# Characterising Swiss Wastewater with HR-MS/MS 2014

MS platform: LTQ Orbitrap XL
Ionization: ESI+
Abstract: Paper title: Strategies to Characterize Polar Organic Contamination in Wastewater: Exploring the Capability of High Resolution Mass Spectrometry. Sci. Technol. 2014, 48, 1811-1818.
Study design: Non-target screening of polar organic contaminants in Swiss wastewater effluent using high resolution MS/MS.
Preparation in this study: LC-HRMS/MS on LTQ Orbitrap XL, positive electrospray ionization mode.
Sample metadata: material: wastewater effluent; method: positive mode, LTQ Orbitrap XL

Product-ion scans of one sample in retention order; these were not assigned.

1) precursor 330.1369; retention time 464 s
Weak: 106.9058, 160.9197, 212.0456, 225.0437, 236.9994, 238.2518, 240.9512, 259.0042, 267.1215, 272.0669, 273.1541, 288.9086, 294.9756, 298.9670, 303.1156, 316.0612 | Medium: 207.0028, 243.0951, 271.0823, 285.1168, 287.0247, 313.9414 | Strong: 313.0344

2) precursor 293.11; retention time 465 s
Weak: 108.8786, 114.8584, 140.9804, 154.9386, 158.9909, 164.8884, 217.1463, 219.0712, 220.9001, 229.0498, 248.0731, 249.0316, 251.0977, 256.9134, 261.1877, 265.0375 | Medium: 136.8983, 165.9541, 232.9897, 246.9416, 275.9619 | Strong: 196.9295, 224.8316, 274.9943

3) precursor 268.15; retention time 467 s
Weak: 177.0029, 178.0661, 190.9948, 194.0256, 204.0168, 206.0989, 207.9747, 211.9910, 224.0158, 226.0866, 232.0113, 235.9383, 236.9098, 240.0032 | Medium: 192.9206, 221.9753, 233.0045 | Strong: 249.9710, 250.9951

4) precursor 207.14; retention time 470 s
Weak: 88.9874, 118.8921, 131.0049, 131.8949, 138.9384, 140.8855, 171.1233, 178.0345 | Medium: 71.9206, 105.0257, 123.0224, 128.9143, 132.9696, 137.0057, 145.0674, 146.9697, 149.0401, 162.8929, 163.9312, 174.9768, 177.0487, 189.8635, 191.9749 | Strong: 150.9256, 161.0108, 164.9359, 179.0615, 188.9893

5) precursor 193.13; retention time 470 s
Weak: 94.0067, 116.9014, 120.9778, 122.9460, 134.8865, 136.0845, 157.1496, 161.9900, 166.0059 | Medium: 132.9390, 147.1184, 149.0905, 160.9389, 165.0603 | Strong: 136.9382, 174.9503

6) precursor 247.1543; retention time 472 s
Weak: 108.9501, 119.0399, 132.9396, 136.8663, 143.0910, 145.0608, 157.0069, 159.0048, 160.8570, 165.0349, 169.1317, 170.9690, 178.7890, 181.9197, 187.0832, 190.8785, 193.0398, 204.8276, 207.0587, 216.8948, 234.0011 | Medium: 175.1109, 185.0230, 189.1193, 221.0329, 231.8723 | Strong: 203.0095, 231.0030

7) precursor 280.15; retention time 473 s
Weak: 161.0958, 166.9808, 175.8353, 181.0435, 190.1088, 191.9673, 193.9332, 195.0975, 196.0497, 198.0168, 212.0922, 218.7774, 222.0092, 236.1366, 237.2130, 239.2115, 243.9318 | Medium: 181.8998, 219.9009, 234.0224, 238.0308, 244.9161, 251.9599, 265.0753 | Strong: 216.0021, 247.9880, 261.9912, 263.1146

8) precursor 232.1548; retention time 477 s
Weak: 107.0902, 108.9652, 122.0647, 135.0205, 172.0713, 193.1209, 204.0189, 205.1128 | Medium: 107.8649, 119.0425, 119.9483, 133.9729, 135.8747, 146.0436, 147.9849, 151.0296, 159.9675, 173.9409, 175.0597, 176.0157, 178.1116, 201.9101 | Strong: 92.8933, 188.1114, 191.9756, 205.9795, 216.0187, 217.0503

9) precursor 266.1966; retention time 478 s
Weak: 214.1308, 222.0548, 225.8999, 232.0759, 235.9543 | Medium: 101.8576, 233.0056, 250.0693 | Strong: 250.9899

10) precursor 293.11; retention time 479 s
Weak: 108.9210, 140.9425, 151.0955, 158.9537, 163.1232, 164.9797, 166.0293, 195.0478, 203.0175, 205.0762, 215.0039, 217.0927, 219.0314, 221.0441, 233.1259, 249.0733, 251.0655, 264.0332, 274.3067 | Medium: 136.9279, 224.8825, 229.0038, 247.0123, 257.0454, 264.9339, 275.9236 | Strong: 196.9372, 275.0178

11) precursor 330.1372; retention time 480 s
Weak: 166.9816, 193.0409, 206.8893, 227.0522, 243.0788, 249.1684, 256.9212, 259.1420, 267.0453, 269.1797, 273.2142, 287.0034, 288.9525, 294.9377, 295.8754, 299.0363, 301.1483, 303.0725, 314.0389 | Medium: 271.0202, 285.0066 | Strong: 312.9845

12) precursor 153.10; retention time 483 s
Weak: 59.0442, 71.0443, 81.0518, 92.9678, 123.0000 | Medium: 95.0371, 96.9603, 106.9908, 108.9846, 110.9013, 120.9616, 124.8643, 135.9534 | Strong: 83.8697, 134.9590

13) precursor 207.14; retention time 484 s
Weak: 88.8988, 104.8610, 107.0023, 118.8909, 131.9951, 137.0396, 142.9851, 164.0179, 171.0034, 192.0067 | Medium: 71.9190, 121.0580, 122.9129, 129.0523, 132.9339, 134.9864, 145.0126, 147.0154, 148.9690, 151.0721, 160.9329, 162.9579, 164.9025, 174.9982, 176.9816 | Strong: 158.9159, 178.9754, 188.9554

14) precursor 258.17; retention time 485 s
Weak: 143.0743, 157.0446, 167.0408, 173.0249, 176.0107, 183.0782, 190.0671, 197.0920, 200.0198, 203.8741, 213.0536, 215.0681, 216.1305, 217.1786, 217.9498, 223.9624, 232.1312 | Medium: 153.9747, 214.0377, 225.0603 | Strong: 160.9500, 201.0173, 242.0280, 242.9114

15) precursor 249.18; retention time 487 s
Weak: 119.0327, 120.9807, 133.0701, 135.1374, 145.1684, 146.9943, 148.9037, 161.1092, 162.9846, 165.0937, 170.8299, 173.0155, 175.0550, 179.1309, 185.0632, 187.0068, 191.9908, 205.1443, 212.8944, 217.0692, 234.0722 | Medium: 189.0772, 203.0321, 221.0654, 231.8908 | Strong: 192.9361, 206.9430, 230.9131

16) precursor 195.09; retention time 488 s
Weak: 88.8853, 107.0260, 108.9757, 110.9868, 120.9695, 125.0587, 135.8774, 151.0660, 151.9317, 159.0169, 162.8528, 177.9352, 180.0733 | Medium: 133.0368, 135.0652, 136.9375, 139.0251, 148.8944, 166.9202 | Strong: 137.8983, 152.9119, 176.9097

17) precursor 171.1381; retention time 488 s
Weak: 83.9206, 93.0654, 111.9800, 114.1090, 114.8883, 129.9614, 144.1121, 157.1773, 157.9265 | Medium: 89.0486, 89.9858, 125.9096, 127.9761 | Strong: 139.8584, 153.9964, 154.9372

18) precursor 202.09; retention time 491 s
Weak: 122.0911, 127.9649, 133.9949, 144.9292, 151.9735, 159.0355, 173.2086, 175.0310, 185.9568 | Medium: 131.9776, 140.0077, 141.8624, 157.0100, 157.9819, 160.0351, 169.9869, 184.8524, 186.9027 | Strong: 124.0071, 145.8840, 156.0184, 174.0101, 184.0664

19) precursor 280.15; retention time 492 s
Weak: 145.0108, 147.0284, 160.1287, 202.0574, 206.2103, 208.9836, 210.1700, 211.9766, 216.0489, 217.0027, 220.0200, 221.0141, 224.0039, 234.9142, 237.0752, 245.0940, 250.0758, 265.1758 | Medium: 120.9379, 142.9679, 234.0655, 235.9405, 238.1295, 244.0717, 248.0770, 252.1132 | Strong: 262.0280, 263.0747

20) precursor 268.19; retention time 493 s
Weak: 168.0168, 183.0646, 188.1633, 209.9997, 214.2159, 222.9476, 225.0712, 226.0995, 232.0931, 236.0304, 236.9926, 239.2181, 240.0593, 252.8715 | Medium: 222.0337, 233.0668 | Strong: 250.1207, 250.9540

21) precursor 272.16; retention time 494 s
Weak: 144.9175, 157.0423, 158.8873, 171.0638, 184.9865, 198.0459, 203.9784, 212.1322, 213.0601, 225.9953, 230.1278, 244.1605, 255.0034 | Medium: 132.9221, 166.0592, 186.0999, 199.0435, 254.0072 | Strong: 200.9684, 227.0325

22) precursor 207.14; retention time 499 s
Weak: 71.8765, 88.9681, 107.1379, 111.0375, 132.0493, 134.9860, 162.8494, 163.8773, 174.8584, 189.9916, 191.0504, 197.0906 | Medium: 119.0820, 122.8986, 128.9592, 133.0279, 137.1093, 146.9935, 148.9087, 150.8903, 158.9132, 160.8926, 165.0792, 171.1614, 176.9175, 191.8753 | Strong: 179.0662, 188.8629

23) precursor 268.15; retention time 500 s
Weak: 115.8666, 162.9723, 191.0149, 196.0845, 222.9550, 224.0583, 232.0732, 236.0875, 240.1058, 252.8258 | Medium: 208.0219, 222.1296, 226.0177, 232.9558 | Strong: 250.0537, 250.9529

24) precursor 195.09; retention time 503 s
Weak: 88.9550, 106.8589, 111.0662, 120.8928, 132.9281, 135.9302, 136.9639, 150.1209, 159.0808, 180.0306 | Medium: 135.0175, 138.9174, 148.9825, 151.9610, 162.9718, 166.9838 | Strong: 137.8950, 152.9658, 176.9385

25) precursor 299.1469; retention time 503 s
Weak: 121.1346, 159.9401, 170.1269, 188.1848, 198.1438, 200.0989, 201.0375, 211.9278, 214.1209, 228.1464, 236.1080, 241.1609, 244.0190, 256.2596, 257.1410, 265.0881, 270.0765 | Medium: 186.1181, 240.0216, 242.1801, 254.0529, 258.0455, 263.9621, 268.1301, 272.0193, 282.9533, 284.9267 | Strong: 282.0190

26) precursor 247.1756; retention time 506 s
Weak: 133.1149, 146.9634, 156.9928, 161.0520, 172.9961, 175.0148, 182.0040, 185.0680, 189.0825, 191.1032, 191.9775, 204.9595, 207.0722, 212.9953 | Medium: 202.8914, 220.9620 | Strong: 192.9092, 230.9019

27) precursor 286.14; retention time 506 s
Weak: 157.0328, 163.9583, 167.0900, 179.0379, 186.9996, 189.0140, 198.0291, 205.1642, 207.1130, 216.0284, 223.0525, 228.0713, 244.0595, 267.2206, 271.1302 | Medium: 101.0416, 224.0497, 225.9949, 240.1459, 242.1408, 250.0951, 251.0284, 254.0704, 258.0416, 269.0473 | Strong: 186.1139, 221.9705, 268.0085

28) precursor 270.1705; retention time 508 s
Weak: 106.9101, 144.9110, 146.9384, 158.9425, 171.0128, 187.0216, 213.0492, 226.0671, 227.9511, 229.1536, 230.0156, 236.0581, 237.0693, 240.2372, 254.9122, 256.9890 | Medium: 132.9003, 166.0541, 184.9656, 198.9721, 244.0760, 253.9717 | Strong: 200.9112, 227.0046

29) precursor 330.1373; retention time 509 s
Weak: 146.9824, 222.8515, 224.8403, 229.0743, 245.0074, 255.1033, 257.0729, 259.1650, 267.0966, 273.0489, 275.2444, 277.1043, 288.8935, 295.9260, 316.2914 | Medium: 271.0923, 285.0631, 286.0921, 286.9679, 295.0771, 299.0830, 303.1543, 313.9356 | Strong: 313.0453

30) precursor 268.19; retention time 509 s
Weak: 106.8691, 146.9316, 162.0540, 179.9339, 181.9427, 183.9207, 191.9416, 194.9950, 195.9725, 197.9385, 204.1895, 209.0147, 210.9752, 223.0125, 232.1098, 235.9980, 238.1526, 239.9234, 253.1831, 259.0915 | Medium: 210.1193, 222.0800, 224.0986, 226.1130, 236.9471 | Strong: 232.9635, 249.9888, 250.9363

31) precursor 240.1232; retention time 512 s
Weak: 72.0157, 96.9148, 154.9852, 162.8978, 172.0564, 186.0402, 197.1069 | Medium: 142.1591, 158.0486, 186.2221 | Strong: 186.0808

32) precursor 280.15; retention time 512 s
Weak: 118.0100, 120.8475, 145.0206, 173.1015, 180.1577, 208.0387, 217.0029, 221.0305, 223.8949, 238.1179, 250.0239, 265.7943 | Medium: 133.8792, 134.9634, 145.8630, 193.9693, 205.8464, 210.0698, 212.0501, 220.0430, 243.9592, 245.0736 | Strong: 221.9610, 234.0420, 248.0721, 251.9941, 261.9403, 263.0885

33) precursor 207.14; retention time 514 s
Weak: 71.9327, 119.1059, 128.9930, 144.8813, 148.9209, 158.9099, 162.1312, 163.0968, 163.9466, 164.9607, 189.9829, 191.9209 | Medium: 133.0385, 146.8999, 150.9160, 161.0455, 174.9830, 178.9879 | Strong: 188.9598

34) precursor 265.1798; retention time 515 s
Weak: 106.9467, 116.1087, 132.9827, 155.9867, 179.9408, 187.0338, 194.1487, 195.9380, 196.9863, 205.1905, 207.9589, 209.0829, 211.9620, 222.0338, 223.0434, 224.1001, 231.9019, 234.8439, 238.0213, 238.8264, 240.1199 | Medium: 210.0589, 225.9407, 235.9916, 252.9668 | Strong: 232.9362, 250.0915, 250.9317

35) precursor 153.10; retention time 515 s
Weak: 69.0425, 70.0227, 80.8813, 94.9694, 106.9808, 136.0338 | Medium: 92.9617, 109.0716, 111.0621, 125.1523 | Strong: 135.1084

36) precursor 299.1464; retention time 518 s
Weak: 200.0783, 201.0686, 212.0329, 215.1391, 217.1593, 221.9164, 226.9731, 231.9540, 233.9666, 235.9290, 238.1459, 243.1889, 256.1242, 258.0369, 285.0596 | Medium: 160.0382, 186.1043, 228.1187, 240.0827, 241.0459, 241.9415, 254.1189, 264.1153, 264.9564, 268.0311, 272.0792 | Strong: 282.0844, 282.9639

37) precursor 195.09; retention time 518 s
Weak: 88.9926, 92.9615, 95.0068, 107.0228, 116.8672, 121.0609, 136.0674, 137.0680, 151.9864, 158.9462, 165.0329, 179.9689 | Medium: 110.9837, 133.0557, 138.9607, 149.0892, 162.9534 | Strong: 134.9758, 137.8529, 152.9808, 167.0036, 176.9532

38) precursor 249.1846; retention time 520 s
Weak: 82.8811, 94.8973, 106.9541, 118.9627, 122.9816, 135.0438, 136.9632, 148.9670, 160.9533, 176.9636, 187.0299, 193.0893 | Medium: 108.9832, 110.9175, 120.9551, 132.9469, 147.0030, 150.9798, 165.0050, 173.0357, 175.0216, 189.0007, 191.0440, 203.0891, 207.0264, 213.0586 | Strong: 205.0078, 231.0713

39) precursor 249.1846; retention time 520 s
Weak: 109.0645, 109.1005, 135.0800, 135.1165, 145.1009, 149.1321, 173.1323, 175.1110, 177.1269, 187.1477, 189.1272, 191.1423, 205.1584, 231.1739, 249.1846 | Medium: 85.0643, 99.0800, 107.0851, 119.0851, 123.0800, 123.1163, 133.1008, 137.0956, 147.1164, 151.1113, 189.1634 | Strong: 121.1007, 165.1270

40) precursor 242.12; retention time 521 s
Weak: 76.9589, 139.0773, 149.0963, 157.8372, 171.0962, 172.2043, 174.0949, 179.1046, 186.9360, 197.1227, 206.0646, 213.0725, 224.8563, 225.9311 | Medium: 142.0298, 184.1107, 198.1136, 214.0617, 223.9877 | Strong: 104.8743, 186.0032, 200.0588

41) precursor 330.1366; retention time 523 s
Weak: 203.1740, 211.2374, 214.9797, 224.9731, 239.0642, 243.0327, 245.1037, 249.1898, 252.9825, 257.1365, 269.0877, 271.0557, 273.1845, 277.0385, 286.1072, 288.0247, 289.1139, 294.9989, 299.1334, 312.2494, 316.1568 | Medium: 267.0255, 285.1292, 287.0460, 295.8120, 302.9509, 313.9371 | Strong: 313.0589

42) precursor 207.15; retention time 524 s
Weak: 104.9655, 107.0925, 121.0672, 123.0088, 129.0217, 145.0913, 148.9529, 150.0292, 161.8548, 163.0283, 163.9306, 171.1447, 177.0372, 188.1867 | Medium: 88.9940, 119.0729, 133.0443, 136.8666, 146.9356, 150.9987, 160.9707, 174.9023, 179.0837, 189.9765, 191.9191 | Strong: 164.8265, 188.9844

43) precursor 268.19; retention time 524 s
Weak: 146.8928, 182.0490, 196.0421, 197.0423, 205.0305, 209.0517, 211.9516, 221.9644, 223.1534, 224.0732, 232.0957, 238.1673, 240.0623, 253.0288 | Medium: 210.0010, 226.0564 | Strong: 232.9885, 236.0748, 250.0200, 250.9232

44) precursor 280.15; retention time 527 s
Weak: 118.0051, 133.8593, 134.9817, 189.8657, 194.9710, 197.0716, 202.0643, 211.9938, 216.0324, 218.1223, 219.0831, 234.9340, 237.0954, 241.9076, 265.1569 | Medium: 116.9667, 146.0183, 219.9860, 221.9690, 223.9822, 236.1173, 238.0139, 244.8745, 252.1350 | Strong: 234.0639, 247.8919, 262.0184, 262.9380

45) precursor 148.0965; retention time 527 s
Weak: 75.0451, 87.0515, 117.0959, 120.0495, 122.9497 | Medium: 73.9696, 76.9965, 105.0428, 106.9370, 107.9896, 121.8666 | Strong: 132.0237, 132.9606

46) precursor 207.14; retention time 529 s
Weak: 88.9928, 104.9890, 107.0022, 121.1121, 123.0596, 130.9902, 131.9451, 134.0419, 134.9891, 137.0359, 148.8921, 162.0821, 163.9714, 171.0383, 177.0973 | Medium: 119.0224, 129.0048, 132.9324, 145.0554, 146.9917, 150.9817, 175.0495, 190.1531, 192.0448 | Strong: 161.0192, 164.9593, 178.9995, 188.9745

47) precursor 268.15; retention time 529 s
Weak: 193.0601, 205.0587, 208.0930, 208.9725, 222.0236, 239.8505 | Medium: 226.0029, 232.9739, 236.0659, 250.0063 | Strong: 250.9439

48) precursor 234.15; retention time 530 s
Weak: 105.0508, 120.0445, 136.1364, 141.0757, 148.8890, 151.9040, 158.0004, 158.9966, 177.2281, 189.1576, 190.0630, 192.9140, 198.0217 | Medium: 145.9827, 147.9157, 159.9792, 173.9844, 175.0772, 176.0738, 177.9534, 192.0167, 199.0296, 202.0632, 218.8704 | Strong: 188.0620, 205.9852, 215.9475, 216.9782

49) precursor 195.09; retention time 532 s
Weak: 90.8725, 109.8880, 121.0045, 124.9782, 135.9273, 145.0354, 146.9327, 158.8822, 163.0976, 166.1378, 177.8332 | Medium: 89.0030, 111.0326, 132.9906, 135.0190, 136.9223, 139.0496, 149.0920, 149.9536, 151.0925, 152.8342 | Strong: 137.8749, 166.9809, 176.9630

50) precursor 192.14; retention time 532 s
Weak: 115.0610, 115.9961, 132.9859, 138.0478, 148.9068, 150.0759, 162.1534 | Medium: 156.0246, 160.0123, 164.0412, 174.8707 | Strong: 118.8836, 173.9960

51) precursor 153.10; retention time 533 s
Weak: 70.8765, 80.9524, 83.0876, 97.1068, 107.1352, 139.0804 | Medium: 92.9594, 94.9630, 111.0243, 120.9332, 124.9750 | Strong: 109.0287, 135.0015
